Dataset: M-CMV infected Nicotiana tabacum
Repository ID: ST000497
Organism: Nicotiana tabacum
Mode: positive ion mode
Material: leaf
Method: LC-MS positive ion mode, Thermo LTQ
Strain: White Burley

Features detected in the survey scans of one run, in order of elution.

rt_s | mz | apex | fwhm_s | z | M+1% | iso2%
240 | 527.6 | 1.5e4 | 4 | - | - | -
240 | 441.3 | 1.3e4 | 6 | - | - | -
240 | 387.3 | 1.3e4 | 2 | - | - | -
240 | 401.3 | 1.1e4 | 2 | - | - | -
240 | 212.0 | 3.2e4 | 2 | - | - | -
240 | 323.4 | 2.0e4 | 3 | - | - | -
240 | 262.2 | 1.9e4 | 2 | - | - | -
240 | 317.4 | 1.5e4 | 2 | - | - | -
240 | 388.3 | 1.2e4 | 6 | - | - | -
241 | 173.1 | 5.8e4 | 3 | - | - | -
241 | 221.4 | 2.4e4 | 3 | - | - | -
241 | 264.2 | 2.2e4 | 2 | - | - | -
241 | 242.2 | 1.6e4 | 3 | - | - | -
241 | 290.1 | 1.4e4 | 3 | - | - | -
241 | 511.3 | 1.1e4 | 5 | - | - | -
242 | 224.1 | 2.9e4 | 3 | - | - | -
242 | 282.2 | 2.9e4 | 2 | - | - | -
242 | 225.2 | 2.6e4 | 3 | - | - | -
242 | 346.2 | 2.6e4 | 3 | - | - | -
242 | 246.2 | 2.1e4 | 3 | - | - | -
242 | 247.2 | 2.1e4 | 2 | - | - | -
242 | 308.2 | 2.0e4 | 3 | - | - | -
243 | 321.3 | 1.4e4 | 3 | - | - | -
243 | 523.3 | 1.3e4 | 4 | - | - | -
243 | 524.5 | 1.1e4 | 11 | - | - | -
243 | 459.2 | 3.6e4 | 3 | 1 | 36 | 21
243 | 481.4 | 2.6e4 | 2 | 1 | 43 | -
243 | 413.4 | 2.0e4 | 4 | - | - | -
244 | 822.5 | 3.2e4 | 2 | - | - | -
244 | 216.0 | 1.3e4 | 3 | - | - | -
244 | 368.4 | 1.0e4 | 5 | - | - | -
244 | 845.5 | 2.2e4 | 2 | 1 | 68 | -
244 | 340.4 | 1.8e4 | 3 | - | - | -
244 | 373.4 | 1.1e4 | 3 | - | - | -
244 | 604.8 | 1.0e4 | 3 | - | - | -
245 | 192.2 | 2.5e4 | 2 | - | - | -
245 | 294.3 | 2.5e4 | 2 | - | - | -
245 | 295.3 | 1.9e4 | 9 | - | - | -
245 | 405.4 | 1.0e4 | 8 | - | - | -
245 | 868.8 | 1.0e4 | 3 | - | - | -
